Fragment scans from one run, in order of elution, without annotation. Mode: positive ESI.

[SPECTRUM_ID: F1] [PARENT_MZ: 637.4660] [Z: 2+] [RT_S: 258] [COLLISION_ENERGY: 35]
133.085 | 999; 173.461 | 543; 147.360 | 461
147.351 | 372; 448.148 | 294; 177.111 | 288
307.583 | 286; 147.369 | 281; 449.966 | 279
147.378 | 272; 554.598 | 270; 351.384 | 259
791.189 | 250; 147.340 | 241
$$$$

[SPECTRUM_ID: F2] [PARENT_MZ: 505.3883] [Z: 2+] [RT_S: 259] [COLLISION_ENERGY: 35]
133.085 | 999; 362.221 | 614; 177.111 | 394
199.125 | 322; 221.138 | 272; 173.461 | 249
547.332 | 217; 670.209 | 126; 438.546 | 123
578.936 | 123; 264.020 | 119; 117.090 | 116
733.510 | 113; 503.304 | 108
$$$$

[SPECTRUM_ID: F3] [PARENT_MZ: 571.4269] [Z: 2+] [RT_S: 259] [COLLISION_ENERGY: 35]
133.085 | 999; 173.463 | 939; 177.111 | 569
221.138 | 336; 280.177 | 160; 243.652 | 152
936.398 | 150; 321.794 | 141; 698.441 | 140
691.396 | 138; 149.051 | 127; 185.624 | 126
187.341 | 125; 160.122 | 115
$$$$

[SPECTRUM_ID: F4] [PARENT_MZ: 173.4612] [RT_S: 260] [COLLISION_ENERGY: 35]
173.458 | 999; 121.755 | 288; 59.860 | 267
145.258 | 266; 108.521 | 238; 154.640 | 229
143.991 | 224; 53.236 | 220; 71.457 | 220
51.776 | 212
$$$$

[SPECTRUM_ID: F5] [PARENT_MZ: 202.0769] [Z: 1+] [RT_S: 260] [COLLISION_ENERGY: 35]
202.077 | 999; 173.457 | 301; 173.467 | 127
81.207 | 33; 93.673 | 33; 134.739 | 29
70.686 | 28; 72.398 | 27; 132.920 | 27
63.642 | 27; 109.726 | 26
$$$$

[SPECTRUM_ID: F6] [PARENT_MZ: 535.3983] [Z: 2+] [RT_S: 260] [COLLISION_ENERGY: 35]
173.466 | 999; 173.456 | 997; 133.085 | 955
177.111 | 470; 221.137 | 268; 855.046 | 260
511.086 | 231; 463.109 | 230; 316.279 | 221
240.755 | 220; 199.125 | 219; 311.621 | 216
441.068 | 215; 253.097 | 214
$$$$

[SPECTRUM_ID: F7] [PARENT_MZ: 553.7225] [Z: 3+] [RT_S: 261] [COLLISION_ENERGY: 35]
173.461 | 999; 371.100 | 215; 536.457 | 128
1207.357 | 127; 355.069 | 123; 364.930 | 116
687.083 | 110; 245.105 | 106; 307.720 | 105
206.652 | 103; 696.201 | 101; 260.230 | 97
146.684 | 95; 259.744 | 93
$$$$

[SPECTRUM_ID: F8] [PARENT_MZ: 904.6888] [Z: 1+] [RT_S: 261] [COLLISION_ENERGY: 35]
888.669 | 999; 133.085 | 863; 789.177 | 712
611.022 | 708; 795.196 | 680; 301.933 | 602
158.160 | 481; 124.127 | 463; 125.967 | 445
102.132 | 364; 93.859 | 328
$$$$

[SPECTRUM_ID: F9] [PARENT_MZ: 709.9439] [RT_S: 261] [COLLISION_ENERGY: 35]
89.060 | 999; 133.086 | 648; 177.112 | 285
87.044 | 195; 608.396 | 176; 496.270 | 122
191.154 | 118; 412.996 | 117; 131.070 | 117
495.266 | 113; 463.837 | 109; 372.402 | 109
164.037 | 105; 233.100 | 103
$$$$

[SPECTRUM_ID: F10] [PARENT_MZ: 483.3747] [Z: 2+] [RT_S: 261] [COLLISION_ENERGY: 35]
173.456 | 999; 173.466 | 849; 283.174 | 544
133.085 | 487; 956.311 | 304; 284.178 | 299
465.296 | 274; 486.854 | 245; 177.111 | 241
764.410 | 236; 155.098 | 236; 475.918 | 233
216.277 | 232; 455.908 | 228
$$$$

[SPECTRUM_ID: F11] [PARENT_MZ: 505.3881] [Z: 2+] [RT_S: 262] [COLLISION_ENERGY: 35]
133.085 | 999; 173.464 | 405; 362.221 | 401
177.111 | 384; 591.359 | 177; 547.326 | 164
279.576 | 154; 803.088 | 140; 256.673 | 140
794.686 | 136; 841.166 | 136; 295.456 | 130
163.973 | 128; 199.124 | 128
$$$$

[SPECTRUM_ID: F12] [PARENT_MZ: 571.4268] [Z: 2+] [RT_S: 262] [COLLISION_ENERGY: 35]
133.085 | 999; 173.459 | 743; 177.111 | 371
199.626 | 273; 173.467 | 267; 535.185 | 217
563.412 | 201; 981.745 | 192; 168.523 | 190
548.334 | 190; 702.652 | 189; 707.339 | 189
180.707 | 176; 372.986 | 176
$$$$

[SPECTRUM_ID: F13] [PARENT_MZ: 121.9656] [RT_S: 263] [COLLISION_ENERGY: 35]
83.125 | 999; 57.817 | 900; 112.713 | 837
77.627 | 833
$$$$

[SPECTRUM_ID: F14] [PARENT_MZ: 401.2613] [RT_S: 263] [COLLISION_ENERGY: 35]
89.059 | 999; 188.112 | 595; 255.894 | 582
153.026 | 570; 171.064 | 530; 289.360 | 521
292.957 | 514; 143.955 | 483
$$$$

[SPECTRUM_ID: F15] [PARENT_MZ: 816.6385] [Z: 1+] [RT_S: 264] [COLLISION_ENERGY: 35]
800.619 | 999; 607.439 | 893; 662.742 | 858
496.988 | 839; 626.486 | 809; 345.078 | 798
89.059 | 790; 409.134 | 750; 545.588 | 725
130.826 | 576; 143.976 | 556; 111.851 | 455
$$$$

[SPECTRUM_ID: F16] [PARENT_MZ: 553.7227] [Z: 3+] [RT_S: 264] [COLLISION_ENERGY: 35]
173.457 | 999; 173.466 | 390; 355.069 | 381
177.111 | 320; 510.982 | 226; 1009.793 | 225
450.151 | 219; 299.059 | 204; 630.877 | 198
371.103 | 194; 254.193 | 185; 284.785 | 182
$$$$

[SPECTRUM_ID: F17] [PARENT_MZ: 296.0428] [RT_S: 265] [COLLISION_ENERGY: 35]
198.000 | 999; 221.016 | 363; 267.003 | 107
116.052 | 58; 135.981 | 52; 287.122 | 49
112.959 | 46
$$$$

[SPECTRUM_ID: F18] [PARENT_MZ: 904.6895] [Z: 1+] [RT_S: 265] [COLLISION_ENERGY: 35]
133.085 | 999; 888.673 | 952; 293.920 | 734
374.313 | 727; 639.539 | 703; 585.947 | 697
382.712 | 670; 810.866 | 638; 251.940 | 625
246.971 | 561; 155.042 | 557; 154.045 | 553
172.819 | 529
$$$$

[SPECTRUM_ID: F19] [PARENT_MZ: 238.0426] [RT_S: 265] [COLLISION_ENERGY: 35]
198.000 | 999; 138.992 | 655; 238.043 | 604
162.008 | 286; 221.017 | 185; 56.024 | 168
101.914 | 165; 64.884 | 152; 62.893 | 142
$$$$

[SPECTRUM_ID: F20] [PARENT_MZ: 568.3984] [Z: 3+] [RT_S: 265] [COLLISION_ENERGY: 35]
551.449 | 999; 177.112 | 753; 147.363 | 710
147.354 | 647; 173.457 | 519; 1419.889 | 488
1320.101 | 471; 610.375 | 462; 856.179 | 445
396.719 | 437; 1617.628 | 429; 173.464 | 425
221.138 | 422; 147.345 | 419
$$$$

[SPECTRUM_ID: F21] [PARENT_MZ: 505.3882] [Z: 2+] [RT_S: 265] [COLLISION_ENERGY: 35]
133.085 | 999; 177.112 | 314; 221.137 | 307
362.221 | 303; 173.458 | 271; 199.124 | 246
591.360 | 192; 173.465 | 175; 243.150 | 162
420.396 | 151; 200.121 | 149; 178.115 | 145
124.080 | 141; 263.694 | 140
$$$$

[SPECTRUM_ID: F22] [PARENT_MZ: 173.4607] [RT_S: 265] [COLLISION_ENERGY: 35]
173.460 | 999; 84.029 | 275; 157.522 | 266
53.764 | 249; 120.504 | 245; 147.232 | 242
53.568 | 239; 65.477 | 224
$$$$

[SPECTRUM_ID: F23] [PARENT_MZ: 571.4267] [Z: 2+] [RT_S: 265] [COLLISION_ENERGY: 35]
133.085 | 999; 177.111 | 352; 173.460 | 255
635.382 | 210; 1000.685 | 174; 1101.324 | 169
666.303 | 168; 463.854 | 165; 1032.065 | 165
134.089 | 160; 1037.529 | 158; 221.138 | 154
203.470 | 154; 551.562 | 152
$$$$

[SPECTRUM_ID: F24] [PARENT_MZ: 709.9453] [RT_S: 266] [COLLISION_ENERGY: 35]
89.060 | 999; 133.086 | 559; 664.462 | 298
177.112 | 212; 87.044 | 168; 552.332 | 154
634.909 | 121; 470.489 | 121; 654.504 | 115
352.070 | 115; 677.647 | 113; 279.034 | 111
127.943 | 109; 290.360 | 104
$$$$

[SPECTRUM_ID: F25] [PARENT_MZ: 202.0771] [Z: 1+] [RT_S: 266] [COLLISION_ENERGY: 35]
202.077 | 999; 154.823 | 34; 98.112 | 31
66.036 | 26; 195.907 | 26; 184.979 | 25
$$$$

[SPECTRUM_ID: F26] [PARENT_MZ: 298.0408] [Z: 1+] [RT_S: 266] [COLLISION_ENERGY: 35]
199.998 | 999; 87.044 | 162; 269.001 | 160
254.799 | 100; 57.932 | 87
$$$$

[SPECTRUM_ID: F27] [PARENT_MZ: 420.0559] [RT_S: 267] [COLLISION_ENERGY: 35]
240.040 | 999; 140.990 | 879; 209.994 | 686
149.022 | 659; 199.999 | 601; 150.026 | 432
239.032 | 418; 82.924 | 355; 280.792 | 343
238.043 | 338; 126.935 | 331; 134.853 | 328
173.184 | 321; 94.071 | 315
$$$$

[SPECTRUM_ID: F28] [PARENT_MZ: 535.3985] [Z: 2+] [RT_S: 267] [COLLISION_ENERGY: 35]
133.085 | 999; 147.356 | 811; 173.458 | 713
147.346 | 711; 147.366 | 696; 177.111 | 693
147.376 | 532; 1062.217 | 513; 173.465 | 458
716.978 | 441; 168.222 | 420; 465.656 | 411
372.685 | 406; 147.385 | 406
$$$$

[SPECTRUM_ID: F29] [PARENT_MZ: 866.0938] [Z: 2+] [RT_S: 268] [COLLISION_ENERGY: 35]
147.355 | 999; 147.364 | 821; 173.464 | 683
147.346 | 563; 866.094 | 528; 1307.330 | 500
1477.243 | 494; 1101.155 | 487; 147.338 | 479
147.381 | 476; 147.373 | 461; 173.457 | 452
1315.028 | 427; 427.528 | 422
$$$$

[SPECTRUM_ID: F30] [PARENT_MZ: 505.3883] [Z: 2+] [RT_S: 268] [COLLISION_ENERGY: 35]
133.085 | 999; 177.111 | 549; 362.222 | 439
173.464 | 426; 221.137 | 282; 591.358 | 195
547.330 | 173; 199.125 | 164; 997.428 | 159
484.191 | 144; 370.911 | 140; 577.302 | 136
489.015 | 136; 860.673 | 129
$$$$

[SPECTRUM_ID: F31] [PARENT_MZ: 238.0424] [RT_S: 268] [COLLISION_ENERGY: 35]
198.000 | 999; 138.992 | 577; 189.824 | 394
177.909 | 376; 175.931 | 355; 172.911 | 351
145.068 | 342; 75.049 | 318
$$$$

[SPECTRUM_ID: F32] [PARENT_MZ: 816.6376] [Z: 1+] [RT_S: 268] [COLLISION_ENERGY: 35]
133.085 | 999; 570.899 | 941; 263.109 | 897
468.880 | 810; 235.268 | 766; 369.378 | 759
89.059 | 626; 140.893 | 609; 132.126 | 570
87.065 | 489
$$$$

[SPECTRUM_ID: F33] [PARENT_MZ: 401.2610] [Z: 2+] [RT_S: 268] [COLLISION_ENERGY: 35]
173.461 | 999; 133.085 | 171; 89.059 | 151
223.960 | 108; 394.471 | 101; 279.436 | 100
395.584 | 98; 230.382 | 93; 161.849 | 92
185.495 | 87; 142.442 | 82; 148.579 | 79
140.574 | 78; 150.579 | 78
$$$$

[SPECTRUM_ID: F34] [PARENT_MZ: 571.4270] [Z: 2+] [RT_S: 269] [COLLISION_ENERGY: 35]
133.085 | 999; 177.111 | 442; 173.463 | 413
949.722 | 209; 117.091 | 168; 283.174 | 165
1030.223 | 163; 221.137 | 160; 653.141 | 151
202.054 | 141; 134.089 | 140; 241.678 | 137
257.472 | 136; 333.849 | 136
$$$$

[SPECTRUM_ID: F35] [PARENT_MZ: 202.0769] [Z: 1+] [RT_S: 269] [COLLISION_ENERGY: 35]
202.077 | 999; 173.458 | 512; 175.233 | 39
129.039 | 39; 53.260 | 34; 155.532 | 34
143.546 | 33; 63.248 | 33; 72.226 | 33
76.653 | 33; 97.211 | 32; 113.503 | 31
177.501 | 31; 195.530 | 30
$$$$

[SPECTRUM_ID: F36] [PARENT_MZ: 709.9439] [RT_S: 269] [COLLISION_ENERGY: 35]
89.060 | 999; 133.086 | 454; 177.112 | 272
664.459 | 268; 495.267 | 151; 204.963 | 128
369.139 | 127; 365.157 | 123; 434.687 | 122
155.099 | 117; 81.916 | 106; 341.260 | 104
$$$$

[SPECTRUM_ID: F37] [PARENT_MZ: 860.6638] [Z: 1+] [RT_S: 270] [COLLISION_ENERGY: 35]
133.085 | 999; 662.756 | 568; 446.213 | 557
177.112 | 517; 506.367 | 502; 199.879 | 447
139.963 | 447; 199.865 | 440; 116.881 | 396
102.879 | 309; 94.053 | 295; 106.912 | 280
$$$$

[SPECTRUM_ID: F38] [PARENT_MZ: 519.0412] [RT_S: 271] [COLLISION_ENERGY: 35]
89.059 | 999; 133.085 | 682; 295.129 | 398
315.925 | 371; 104.073 | 367; 190.792 | 341
$$$$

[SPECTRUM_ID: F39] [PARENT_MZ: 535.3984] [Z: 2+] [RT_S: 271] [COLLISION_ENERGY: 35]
133.085 | 999; 173.460 | 679; 510.406 | 371
592.362 | 329; 163.941 | 320; 177.687 | 318
464.836 | 289; 207.299 | 271; 179.007 | 269
212.907 | 259; 178.028 | 258; 174.383 | 238
164.153 | 224; 127.632 | 210
$$$$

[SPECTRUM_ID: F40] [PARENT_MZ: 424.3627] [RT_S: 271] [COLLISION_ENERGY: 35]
89.059 | 999; 239.148 | 672; 180.102 | 323
88.022 | 278
$$$$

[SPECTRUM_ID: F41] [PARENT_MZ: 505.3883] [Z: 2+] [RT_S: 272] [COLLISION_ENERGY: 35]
133.085 | 999; 173.465 | 714; 177.111 | 651
173.455 | 391; 221.137 | 358; 362.220 | 320
547.331 | 240; 503.304 | 212; 865.507 | 191
117.090 | 184; 415.172 | 180; 821.443 | 180
896.421 | 179; 206.221 | 177
$$$$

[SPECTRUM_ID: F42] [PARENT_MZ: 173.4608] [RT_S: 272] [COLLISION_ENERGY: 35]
141.857 | 999; 140.103 | 997; 126.040 | 979
146.940 | 831; 106.912 | 795
$$$$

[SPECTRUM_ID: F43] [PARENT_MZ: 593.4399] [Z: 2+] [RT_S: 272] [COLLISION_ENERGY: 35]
133.085 | 999; 147.355 | 906; 173.459 | 886
173.466 | 706; 147.363 | 659; 147.345 | 650
147.374 | 645; 842.924 | 617; 306.693 | 580
701.669 | 559; 909.250 | 539; 147.383 | 521
468.756 | 513; 575.520 | 511
$$$$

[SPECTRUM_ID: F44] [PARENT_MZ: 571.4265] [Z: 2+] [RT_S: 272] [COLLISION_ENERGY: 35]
133.085 | 999; 173.456 | 679; 173.467 | 386
177.111 | 322; 563.415 | 259; 740.463 | 174
134.088 | 159; 472.308 | 147; 650.948 | 131
117.090 | 130; 829.513 | 130; 247.809 | 120
221.137 | 115; 889.189 | 114
$$$$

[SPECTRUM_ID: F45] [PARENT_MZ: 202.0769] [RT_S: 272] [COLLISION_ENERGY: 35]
202.077 | 999; 103.910 | 31; 54.995 | 28
60.943 | 28
$$$$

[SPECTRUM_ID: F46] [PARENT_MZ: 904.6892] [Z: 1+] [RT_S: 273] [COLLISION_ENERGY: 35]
133.085 | 999; 888.665 | 647; 655.944 | 384
374.173 | 369; 177.110 | 310; 201.180 | 295
207.984 | 265; 116.953 | 208; 97.898 | 202
109.085 | 194; 100.903 | 191
$$$$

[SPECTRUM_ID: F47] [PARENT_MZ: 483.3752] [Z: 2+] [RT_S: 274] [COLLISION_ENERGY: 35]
133.085 | 999; 177.111 | 565; 147.363 | 399
173.460 | 390; 147.372 | 333; 147.353 | 332
283.175 | 311; 221.137 | 286; 284.178 | 263
818.044 | 257; 341.685 | 245; 199.125 | 217
928.499 | 216; 147.344 | 211
$$$$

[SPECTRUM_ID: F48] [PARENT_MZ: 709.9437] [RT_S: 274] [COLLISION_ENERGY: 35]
89.060 | 999; 133.086 | 369; 87.044 | 363
177.112 | 306; 664.459 | 296; 496.272 | 180
469.298 | 141; 445.508 | 140; 495.269 | 137
253.044 | 128; 411.934 | 119; 335.885 | 117
$$$$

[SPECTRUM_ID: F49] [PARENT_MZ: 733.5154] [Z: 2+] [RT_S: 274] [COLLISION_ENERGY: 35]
173.460 | 999; 133.085 | 146; 491.201 | 86
1190.167 | 85; 1228.545 | 85; 536.276 | 85
865.504 | 84; 883.087 | 76; 982.021 | 74
354.854 | 72; 129.143 | 69; 180.302 | 69
176.532 | 68; 162.576 | 66
$$$$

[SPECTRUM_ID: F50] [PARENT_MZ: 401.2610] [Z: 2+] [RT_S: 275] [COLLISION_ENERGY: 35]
173.460 | 999; 536.121 | 185; 577.548 | 159
89.059 | 144; 185.184 | 134; 236.483 | 130
253.171 | 126; 186.156 | 125; 281.500 | 122
173.264 | 121; 162.898 | 119; 163.900 | 104
133.086 | 101; 144.819 | 100
$$$$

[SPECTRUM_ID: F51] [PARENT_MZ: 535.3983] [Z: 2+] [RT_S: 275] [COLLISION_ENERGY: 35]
133.085 | 999; 406.749 | 596; 177.111 | 569
173.458 | 445; 785.005 | 420; 395.761 | 415
244.725 | 405; 476.955 | 402; 266.552 | 378
448.741 | 367; 407.574 | 347; 458.284 | 323
145.198 | 320; 227.207 | 314
$$$$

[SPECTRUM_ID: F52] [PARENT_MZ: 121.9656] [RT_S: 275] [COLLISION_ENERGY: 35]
80.049 | 999; 64.883 | 944; 94.065 | 944
117.056 | 927; 93.057 | 926; 98.905 | 924
74.886 | 905; 51.997 | 870; 55.950 | 807
$$$$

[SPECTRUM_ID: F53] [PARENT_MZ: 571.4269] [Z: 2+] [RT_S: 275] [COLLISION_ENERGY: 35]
133.085 | 999; 173.457 | 934; 173.467 | 435
221.138 | 418; 177.111 | 412; 563.917 | 244
291.624 | 183; 638.744 | 166; 498.034 | 163
243.222 | 162; 123.239 | 155; 388.353 | 150
212.374 | 146; 243.209 | 139
$$$$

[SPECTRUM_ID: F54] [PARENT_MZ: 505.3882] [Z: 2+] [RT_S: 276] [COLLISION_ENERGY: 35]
133.085 | 999; 173.463 | 917; 177.111 | 512
221.137 | 507; 362.221 | 368; 503.304 | 239
591.357 | 230; 816.642 | 165; 362.725 | 156
703.310 | 152; 995.404 | 137; 672.736 | 135
658.959 | 132; 519.563 | 129
$$$$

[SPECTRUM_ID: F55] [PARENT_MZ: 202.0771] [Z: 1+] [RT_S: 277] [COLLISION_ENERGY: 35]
202.077 | 999; 160.802 | 32; 62.024 | 29
120.159 | 28; 122.994 | 26
$$$$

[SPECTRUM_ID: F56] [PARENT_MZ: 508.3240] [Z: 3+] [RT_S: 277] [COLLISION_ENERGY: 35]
173.462 | 999; 133.085 | 461; 491.430 | 451
243.150 | 158; 177.112 | 153; 239.148 | 143
221.138 | 129; 1412.351 | 124; 783.018 | 120
1233.408 | 116; 779.243 | 111; 455.145 | 110
1205.457 | 104; 682.988 | 101
$$$$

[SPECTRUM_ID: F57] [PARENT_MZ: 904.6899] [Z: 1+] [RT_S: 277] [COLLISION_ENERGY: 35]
133.085 | 999; 387.246 | 705; 884.910 | 642
339.232 | 592; 582.823 | 577; 316.073 | 577
614.603 | 568; 330.089 | 557; 274.969 | 549
129.984 | 490; 144.931 | 447; 118.049 | 438
151.021 | 422; 134.824 | 416
$$$$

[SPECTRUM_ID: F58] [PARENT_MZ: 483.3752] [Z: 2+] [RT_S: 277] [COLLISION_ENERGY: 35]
173.465 | 999; 173.455 | 655; 133.085 | 530
177.111 | 252; 639.615 | 201; 602.172 | 188
832.367 | 186; 252.578 | 173; 371.080 | 167
181.386 | 162; 253.553 | 159; 147.501 | 158
585.291 | 157; 170.171 | 154
$$$$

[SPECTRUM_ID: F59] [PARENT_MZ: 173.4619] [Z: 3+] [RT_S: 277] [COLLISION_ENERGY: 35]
173.460 | 999; 385.289 | 179; 502.355 | 169
368.612 | 165; 301.865 | 163; 474.911 | 162
164.002 | 160; 162.419 | 160; 325.010 | 155
92.512 | 155; 133.419 | 149; 133.915 | 147
297.518 | 143; 224.970 | 129
$$$$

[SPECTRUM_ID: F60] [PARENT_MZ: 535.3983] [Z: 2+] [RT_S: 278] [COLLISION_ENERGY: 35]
173.465 | 999; 173.455 | 553; 133.085 | 389
177.112 | 227; 920.144 | 210; 221.137 | 193
302.420 | 181; 274.904 | 178; 460.219 | 175
219.260 | 172; 595.394 | 171; 590.704 | 171
423.307 | 170; 203.901 | 165
$$$$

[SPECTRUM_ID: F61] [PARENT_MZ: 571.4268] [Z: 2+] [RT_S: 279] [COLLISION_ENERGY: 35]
173.463 | 999; 133.085 | 760; 177.112 | 417
563.416 | 179; 428.259 | 175; 221.137 | 171
173.454 | 157; 199.124 | 152; 995.886 | 151
741.465 | 145; 867.581 | 129; 697.443 | 123
730.824 | 115; 804.188 | 114
$$$$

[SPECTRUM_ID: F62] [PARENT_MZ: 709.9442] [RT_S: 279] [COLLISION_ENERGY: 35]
89.060 | 999; 133.086 | 407; 177.113 | 245
87.044 | 201; 664.456 | 168; 496.269 | 109
383.140 | 107; 495.266 | 104; 246.111 | 99
105.873 | 98; 221.138 | 97; 250.803 | 91
243.947 | 86; 88.054 | 80
$$$$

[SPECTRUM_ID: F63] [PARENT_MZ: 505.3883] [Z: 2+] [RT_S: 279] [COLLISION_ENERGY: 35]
133.085 | 999; 173.456 | 967; 177.111 | 612
173.466 | 504; 362.221 | 397; 199.124 | 302
547.326 | 207; 761.405 | 198; 486.228 | 189
880.950 | 181; 404.877 | 170; 635.386 | 168
315.371 | 164; 151.926 | 162
$$$$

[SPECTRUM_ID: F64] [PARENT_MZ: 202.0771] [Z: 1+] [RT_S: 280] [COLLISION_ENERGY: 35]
202.077 | 999; 151.953 | 35; 57.969 | 33
124.065 | 33; 195.965 | 27
$$$$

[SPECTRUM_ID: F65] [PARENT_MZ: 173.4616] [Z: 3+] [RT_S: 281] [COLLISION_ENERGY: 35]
173.459 | 999; 410.217 | 333; 327.605 | 306
92.192 | 287; 148.466 | 279; 439.956 | 254
196.151 | 244; 91.557 | 241
$$$$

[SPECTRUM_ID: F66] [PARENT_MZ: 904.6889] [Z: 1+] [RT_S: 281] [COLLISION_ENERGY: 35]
619.899 | 999; 691.548 | 803; 343.935 | 797
265.180 | 749; 133.085 | 735; 278.879 | 728
327.774 | 690; 167.036 | 689; 100.871 | 507
101.126 | 435; 101.954 | 423
$$$$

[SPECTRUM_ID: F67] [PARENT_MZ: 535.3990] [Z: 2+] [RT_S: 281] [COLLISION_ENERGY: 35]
133.085 | 999; 173.459 | 936; 379.475 | 521
1043.549 | 510; 802.785 | 509; 266.520 | 502
877.337 | 451; 177.112 | 440; 657.762 | 437
309.396 | 423; 318.437 | 417; 266.923 | 409
176.688 | 395; 271.082 | 389
$$$$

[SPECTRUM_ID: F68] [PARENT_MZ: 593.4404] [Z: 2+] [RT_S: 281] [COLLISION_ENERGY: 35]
133.085 | 999; 173.461 | 821; 147.360 | 501
147.370 | 434; 808.426 | 410; 147.350 | 401
147.380 | 377; 409.602 | 344; 177.112 | 341
813.281 | 327; 413.943 | 320; 190.616 | 316
538.757 | 314; 265.164 | 308
$$$$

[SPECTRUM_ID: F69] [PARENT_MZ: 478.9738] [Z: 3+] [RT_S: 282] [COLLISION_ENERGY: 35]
173.462 | 999; 133.085 | 742; 801.608 | 535
279.260 | 511; 698.466 | 488; 1268.625 | 475
696.615 | 473; 719.560 | 473; 1180.153 | 458
893.103 | 447; 462.109 | 446; 273.974 | 445
523.830 | 427; 596.191 | 416
$$$$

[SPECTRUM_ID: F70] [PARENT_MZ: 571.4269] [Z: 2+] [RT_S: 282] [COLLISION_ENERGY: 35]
173.460 | 999; 133.085 | 756; 177.111 | 259
563.415 | 203; 221.138 | 174; 199.124 | 172
1126.524 | 146; 696.433 | 131; 353.215 | 126
851.166 | 119; 699.221 | 116; 222.628 | 115
494.180 | 110; 447.436 | 105
$$$$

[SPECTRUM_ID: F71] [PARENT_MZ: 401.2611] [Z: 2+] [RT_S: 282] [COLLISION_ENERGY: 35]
173.461 | 999; 455.042 | 138; 133.085 | 136
693.307 | 124; 393.901 | 121; 561.076 | 118
577.057 | 112; 191.556 | 108; 143.289 | 96
193.159 | 96; 201.706 | 95; 89.059 | 91
168.875 | 89; 126.725 | 85
$$$$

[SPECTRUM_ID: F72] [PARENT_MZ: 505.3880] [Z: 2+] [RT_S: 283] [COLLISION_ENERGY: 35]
173.457 | 999; 133.085 | 751; 173.466 | 490
177.111 | 422; 362.221 | 352; 221.138 | 157
672.661 | 153; 270.563 | 134; 356.861 | 129
639.487 | 128; 215.825 | 127; 603.714 | 122
509.049 | 121; 199.125 | 119
$$$$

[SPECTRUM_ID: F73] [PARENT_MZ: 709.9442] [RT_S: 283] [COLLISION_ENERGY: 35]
89.060 | 999; 133.086 | 688; 664.459 | 418
87.044 | 364; 177.113 | 246; 221.139 | 238
496.271 | 190; 640.860 | 182; 440.207 | 178
292.337 | 168; 518.795 | 161; 175.096 | 152
471.241 | 151; 215.975 | 148
$$$$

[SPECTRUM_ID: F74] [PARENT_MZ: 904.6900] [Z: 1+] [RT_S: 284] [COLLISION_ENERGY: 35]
684.802 | 999; 793.676 | 950; 598.588 | 925
413.839 | 891; 675.868 | 888; 177.112 | 879
327.894 | 871; 146.965 | 806; 173.829 | 642
96.110 | 535; 102.963 | 457; 110.033 | 404
$$$$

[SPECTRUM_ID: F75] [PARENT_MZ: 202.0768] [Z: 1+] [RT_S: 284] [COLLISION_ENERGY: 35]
202.077 | 999; 146.106 | 33; 124.161 | 32
$$$$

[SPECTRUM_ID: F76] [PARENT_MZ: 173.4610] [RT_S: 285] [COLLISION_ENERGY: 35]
100.075 | 999; 55.054 | 955; 91.995 | 701
159.057 | 599; 102.074 | 590; 80.884 | 532
$$$$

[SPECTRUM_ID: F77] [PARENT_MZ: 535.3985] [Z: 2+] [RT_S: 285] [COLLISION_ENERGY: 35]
173.462 | 999; 133.085 | 209; 406.246 | 102
394.286 | 99; 177.111 | 96; 612.411 | 95
977.690 | 93; 430.600 | 92; 459.282 | 90
575.114 | 88; 310.358 | 86; 246.145 | 86
382.099 | 84; 306.975 | 84
$$$$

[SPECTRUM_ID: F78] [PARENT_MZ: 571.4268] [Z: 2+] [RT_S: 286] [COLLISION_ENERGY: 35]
133.085 | 999; 173.465 | 790; 173.455 | 578
177.111 | 467; 563.416 | 274; 221.137 | 216
949.725 | 200; 711.054 | 200; 679.407 | 192
445.480 | 188; 218.010 | 182; 961.103 | 172
342.344 | 170; 357.961 | 169
$$$$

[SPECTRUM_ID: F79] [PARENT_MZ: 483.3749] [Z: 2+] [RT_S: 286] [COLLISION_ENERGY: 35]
173.458 | 999; 133.085 | 430; 283.174 | 326
177.111 | 298; 173.469 | 294; 707.631 | 281
638.525 | 237; 681.774 | 221; 226.383 | 213
221.138 | 212; 272.848 | 202; 282.966 | 197
239.042 | 188; 258.534 | 183
$$$$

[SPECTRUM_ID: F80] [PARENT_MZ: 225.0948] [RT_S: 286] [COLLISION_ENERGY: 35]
165.063 | 999; 182.128 | 695; 225.095 | 363
172.850 | 341; 79.885 | 317
$$$$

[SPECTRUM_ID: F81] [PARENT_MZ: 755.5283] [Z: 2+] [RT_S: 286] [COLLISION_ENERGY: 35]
173.459 | 999; 133.085 | 338; 354.734 | 240
288.542 | 226; 957.356 | 220; 683.383 | 207
787.263 | 205; 406.852 | 205; 372.203 | 203
713.183 | 201; 767.185 | 200; 396.803 | 185
197.903 | 184; 267.984 | 181
$$$$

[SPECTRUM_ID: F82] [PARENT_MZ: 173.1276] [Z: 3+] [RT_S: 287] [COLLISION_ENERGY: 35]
173.128 | 999; 147.359 | 359; 147.368 | 239
100.075 | 209; 147.350 | 206; 101.059 | 180
147.341 | 165; 147.377 | 155; 396.733 | 145
508.884 | 132; 405.876 | 130; 73.076 | 126
158.890 | 126; 251.673 | 124
$$$$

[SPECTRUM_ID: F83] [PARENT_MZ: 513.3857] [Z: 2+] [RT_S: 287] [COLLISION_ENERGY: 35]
173.459 | 999; 384.736 | 204; 679.482 | 183
133.085 | 173; 173.470 | 173; 264.756 | 147
805.723 | 138; 228.912 | 138; 338.909 | 137
112.721 | 134; 371.767 | 131; 149.755 | 131
303.533 | 130; 221.137 | 124
$$$$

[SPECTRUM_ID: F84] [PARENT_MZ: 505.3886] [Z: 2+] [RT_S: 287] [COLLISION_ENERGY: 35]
133.085 | 999; 177.111 | 483; 173.465 | 382
173.458 | 337; 289.124 | 280; 520.697 | 269
345.079 | 263; 192.572 | 254; 448.178 | 252
271.634 | 249; 318.974 | 246; 293.510 | 242
140.070 | 239; 151.190 | 222
$$$$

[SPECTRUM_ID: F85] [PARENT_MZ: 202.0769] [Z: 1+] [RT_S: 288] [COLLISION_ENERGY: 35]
202.077 | 999; 102.091 | 36; 131.049 | 31
52.026 | 28
$$$$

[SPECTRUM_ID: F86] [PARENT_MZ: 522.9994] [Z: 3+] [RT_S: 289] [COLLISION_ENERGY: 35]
173.460 | 999; 133.085 | 359; 177.112 | 233
221.137 | 158; 1474.517 | 125; 473.476 | 118
531.778 | 113; 495.285 | 109; 434.796 | 104
585.474 | 103; 205.551 | 98; 163.514 | 96
146.752 | 93; 221.567 | 91
$$$$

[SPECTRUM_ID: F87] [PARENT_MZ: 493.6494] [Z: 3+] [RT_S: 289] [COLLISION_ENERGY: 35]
173.463 | 999; 133.085 | 640; 177.111 | 367
173.454 | 249; 221.137 | 199; 931.899 | 161
631.135 | 157; 1382.819 | 155; 673.265 | 146
744.487 | 144; 471.795 | 141; 1167.718 | 141
936.453 | 138; 1007.864 | 134
$$$$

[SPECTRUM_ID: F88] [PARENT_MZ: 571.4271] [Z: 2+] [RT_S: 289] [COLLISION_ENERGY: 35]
173.462 | 999; 133.085 | 577; 177.112 | 262
221.137 | 243; 861.663 | 129; 563.417 | 118
436.776 | 101; 784.486 | 96; 453.460 | 89
502.171 | 88; 336.513 | 82; 249.980 | 82
933.706 | 81; 284.731 | 80
$$$$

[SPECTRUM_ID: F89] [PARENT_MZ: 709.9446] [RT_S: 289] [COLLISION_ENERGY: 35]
89.060 | 999; 133.086 | 620; 87.044 | 269
177.113 | 238; 552.332 | 143; 143.037 | 132
701.937 | 124; 172.971 | 110; 113.051 | 107
$$$$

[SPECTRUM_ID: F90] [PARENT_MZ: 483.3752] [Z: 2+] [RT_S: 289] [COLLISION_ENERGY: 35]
173.458 | 999; 133.085 | 305; 173.467 | 204
340.210 | 164; 278.983 | 146; 283.173 | 146
204.044 | 134; 250.771 | 133; 265.464 | 131
177.112 | 130; 267.307 | 129; 146.086 | 121
135.497 | 117; 183.512 | 111
$$$$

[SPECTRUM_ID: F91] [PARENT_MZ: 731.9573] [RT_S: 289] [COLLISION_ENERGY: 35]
89.060 | 999; 133.086 | 785; 87.044 | 287
177.113 | 189; 463.972 | 148; 356.284 | 146
520.375 | 133; 425.524 | 132; 90.865 | 128
288.079 | 124; 691.872 | 124; 348.416 | 119
172.922 | 117; 123.952 | 115
$$$$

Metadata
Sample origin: Homo sapiens
Mass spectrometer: Obitrap ID-X Tribrid
Clinical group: deceased body donor
Time: 219 days post-mortem
Material: tibial bone
Decomposition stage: Skeletonised
Method: HILIC, positive ESI, metabolomics
Project: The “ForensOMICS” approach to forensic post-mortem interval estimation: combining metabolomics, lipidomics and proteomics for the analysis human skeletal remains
